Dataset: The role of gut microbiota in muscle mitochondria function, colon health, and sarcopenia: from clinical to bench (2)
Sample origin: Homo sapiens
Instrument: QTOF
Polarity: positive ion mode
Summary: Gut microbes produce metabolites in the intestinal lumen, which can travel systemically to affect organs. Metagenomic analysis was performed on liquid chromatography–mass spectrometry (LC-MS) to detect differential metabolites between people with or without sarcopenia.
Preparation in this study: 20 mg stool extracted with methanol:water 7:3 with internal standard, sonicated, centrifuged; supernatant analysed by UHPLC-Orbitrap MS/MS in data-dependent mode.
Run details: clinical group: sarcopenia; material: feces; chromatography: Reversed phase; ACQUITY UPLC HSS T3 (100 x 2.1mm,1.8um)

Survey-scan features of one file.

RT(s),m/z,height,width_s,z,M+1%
93,205.969,4.5e2,3,-,-
93,266.101,4.0e2,5,-,-
93,228.133,3.9e2,11,-,-
93,315.157,3.0e2,3,-,-
93,296.149,1.1e3,18,-,-
93,153.041,8.3e2,6,-,-
93,110.060,4.3e2,7,-,-
93,197.093,3.7e2,4,-,-
93,416.190,3.2e2,13,-,-
94,166.073,4.6e2,9,-,-
94,142.953,4.2e2,20,-,-
94,199.055,3.4e2,4,-,-
94,302.168,3.3e2,4,-,-
94,245.161,1.5e3,5,-,-
94,212.091,8.8e2,26,-,-
94,240.125,7.2e2,12,-,-
94,214.117,5.6e2,14,-,-
94,184.060,5.1e2,8,-,-
94,279.096,4.1e2,7,-,-
94,255.139,3.4e2,6,-,-
95,242.108,4.4e2,5,-,-
95,81.033,4.2e2,9,-,-
95,166.051,3.6e2,5,-,-
95,245.101,3.5e2,5,-,-
95,252.123,3.2e2,6,-,-
95,247.115,2.5e2,3,-,-
95,290.138,9.3e2,6,-,-
95,186.058,7.1e2,4,-,-
95,190.107,7.1e2,15,-,-
95,188.128,5.9e2,3,-,-
95,246.080,5.0e2,4,-,-
95,389.202,4.7e2,29,-,-
95,337.172,4.4e2,12,-,-
95,483.195,3.8e2,4,-,-
95,387.127,2.8e2,3,-,-
95,284.151,2.8e2,3,-,-
95,242.139,2.7e2,5,-,-
96,183.112,6.5e2,7,-,-
96,144.102,5.7e2,11,-,-
96,142.123,5.0e2,4,-,-
96,219.133,4.8e2,6,-,-
96,138.092,3.9e2,8,-,-
96,209.092,3.5e2,6,-,-
96,81.070,2.7e2,3,-,-
96,328.142,2.5e2,2,-,-
96,124.076,4.7e2,6,-,-
96,268.119,4.5e2,7,-,-
96,234.113,4.2e2,7,-,-
96,183.051,4.1e2,4,-,-
96,196.952,3.5e2,9,-,-
96,224.091,3.5e2,6,-,-
96,154.086,2.8e2,6,-,-
96,260.115,2.7e2,8,-,-
97,82.998,1.1e3,90,-,-
97,151.123,8.2e2,9,-,-
97,294.133,6.5e2,9,-,-
97,322.176,5.6e2,7,-,-
97,311.160,5.3e2,13,-,-
97,235.111,3.3e2,5,-,-
97,195.113,3.3e2,5,-,-
97,308.124,3.3e2,7,-,-
97,194.117,2.6e2,4,-,-
97,70.981,9.0e2,91,-,-
97,157.974,6.8e2,55,-,-
97,152.071,4.4e2,15,-,-
97,346.157,3.9e2,21,-,-
97,226.109,3.8e2,3,-,-
97,284.112,2.4e2,4,-,-
98,223.107,7.1e2,11,-,-
98,326.124,4.9e2,35,-,-
98,156.978,4.2e2,59,-,-
98,251.139,3.9e2,12,-,-
98,271.080,3.3e2,7,-,-
98,354.156,3.1e2,16,-,-
98,168.064,2.5e2,4,-,-
98,141.040,7.8e2,52,-,-
98,344.170,4.6e2,16,-,-
98,128.951,4.5e2,38,-,-
98,278.089,3.8e2,6,-,-
98,181.133,3.5e2,8,-,-
98,87.925,2.6e2,3,-,-
99,359.217,1.0e3,5,-,-
99,227.149,7.6e2,6,-,-
99,145.008,7.2e2,34,-,-
99,131.930,5.6e2,81,-,-
99,200.139,5.1e2,6,-,-
99,228.051,4.9e2,8,-,-
99,282.134,4.6e2,21,-,-
99,96.962,3.9e2,20,-,-
99,239.101,3.1e2,4,-,-
99,244.127,6.2e2,6,-,-
99,297.152,4.0e2,5,-,-
99,300.106,3.9e2,4,-,-
99,221.128,2.6e2,3,-,-
100,194.165,1.3e3,8,-,-
100,246.144,4.7e2,6,-,-
100,229.154,4.7e2,6,-,-
100,221.091,4.5e2,7,-,-
100,304.117,4.2e2,4,-,-
100,308.148,3.4e2,7,-,-
100,316.137,2.8e2,6,-,-
100,211.108,1.2e3,6,-,-
100,132.958,4.1e2,35,-,-
100,222.114,4.1e2,6,-,-
100,56.966,4.0e2,42,-,-
100,385.197,4.0e2,5,-,-
100,323.123,2.9e2,5,-,-
101,313.089,7.9e2,5,-,-
101,100.944,4.6e2,44,-,-
101,177.950,3.8e2,24,-,-
101,216.124,3.6e2,3,-,-
101,310.129,3.6e2,15,-,-
101,277.075,3.6e2,3,-,-
101,180.066,3.4e2,4,-,-
101,258.135,8.5e2,7,-,-
101,254.139,8.4e2,10,-,-
101,260.159,7.8e2,7,-,-
101,239.141,3.6e2,12,-,-
101,340.141,3.5e2,17,-,-
101,96.044,3.0e2,7,-,-
102,171.966,7.1e2,42,-,-
102,358.158,4.4e2,6,-,-
102,71.953,4.2e2,77,-,-
102,74.061,4.1e2,3,-,-
102,189.992,4.0e2,11,-,-
102,315.191,2.8e2,7,-,-
102,330.161,2.5e2,3,-,-
102,371.144,8.0e2,7,-,-
102,396.128,7.5e2,5,-,-
102,284.150,7.2e2,10,-,-
102,283.138,6.3e2,7,-,-
102,158.937,5.0e2,50,-,-
102,53.020,4.9e2,88,-,-
102,306.153,4.3e2,2,-,-
102,326.178,4.0e2,3,-,-
102,300.149,3.4e2,5,-,-
102,127.956,3.2e2,3,-,-
102,281.112,3.1e2,3,-,-
103,203.139,1.5e3,6,-,-
103,206.092,1.2e3,5,-,-
103,245.982,9.4e2,4,-,-
103,227.102,7.1e2,4,-,-
103,152.985,6.6e2,5,-,-
103,172.097,5.3e2,6,-,-
103,276.108,4.6e2,6,-,-
103,91.015,4.5e2,83,-,-
103,315.105,3.7e2,9,-,-
103,298.091,3.2e2,3,-,-
103,196.060,2.9e2,4,-,-
103,247.115,2.5e2,3,-,-
103,170.996,1.4e3,4,-,-
103,199.144,8.9e2,4,-,-
103,323.160,6.4e2,21,-,-
103,226.111,5.8e2,8,-,-
103,204.123,4.6e2,5,-,-
103,153.054,3.9e2,5,-,-
103,293.113,3.8e2,6,-,-
104,115.952,4.8e2,40,-,-
104,283.078,3.2e2,2,-,-
104,344.134,2.6e2,5,-,-
104,189.123,1.1e3,5,-,-
104,233.149,8.3e2,7,-,-
104,341.170,7.8e2,5,-,-
104,171.981,6.7e2,14,-,-
104,272.114,5.7e2,27,-,-
104,238.144,5.1e2,3,-,-
104,411.136,4.5e2,8,-,-
104,217.191,4.2e2,2,-,-
104,388.159,4.2e2,7,-,-
104,227.146,3.2e2,3,-,-
105,232.003,1.3e3,50,-,-
105,203.059,9.1e2,4,-,-
105,261.096,6.4e2,4,-,-
105,87.044,5.4e2,13,-,-
105,69.994,5.4e2,57,-,-
105,240.122,5.1e2,8,-,-
105,111.984,4.4e2,40,-,-
105,101.060,4.0e2,6,-,-
105,308.116,3.8e2,4,-,-
105,241.118,3.3e2,9,-,-
105,194.068,3.1e2,2,-,-
105,194.081,3.0e2,6,-,-
105,191.082,8.3e2,7,-,-
105,255.136,7.1e2,12,-,-
105,285.153,5.0e2,8,-,-
105,297.149,4.5e2,18,-,-
105,202.144,4.0e2,3,-,-
105,281.103,3.7e2,5,-,-
105,185.129,3.4e2,2,-,-
105,232.117,2.9e2,5,-,-
106,209.128,1.0e3,5,-,-
106,255.084,7.3e2,4,-,-
106,112.953,6.6e2,55,-,-
106,81.070,4.5e2,7,-,-
106,319.164,4.4e2,5,-,-
106,399.176,3.8e2,8,-,-
106,192.065,3.3e2,3,-,-
106,144.102,2.9e2,5,-,-
106,127.039,1.3e3,5,-,-
106,88.076,1.1e3,4,-,-
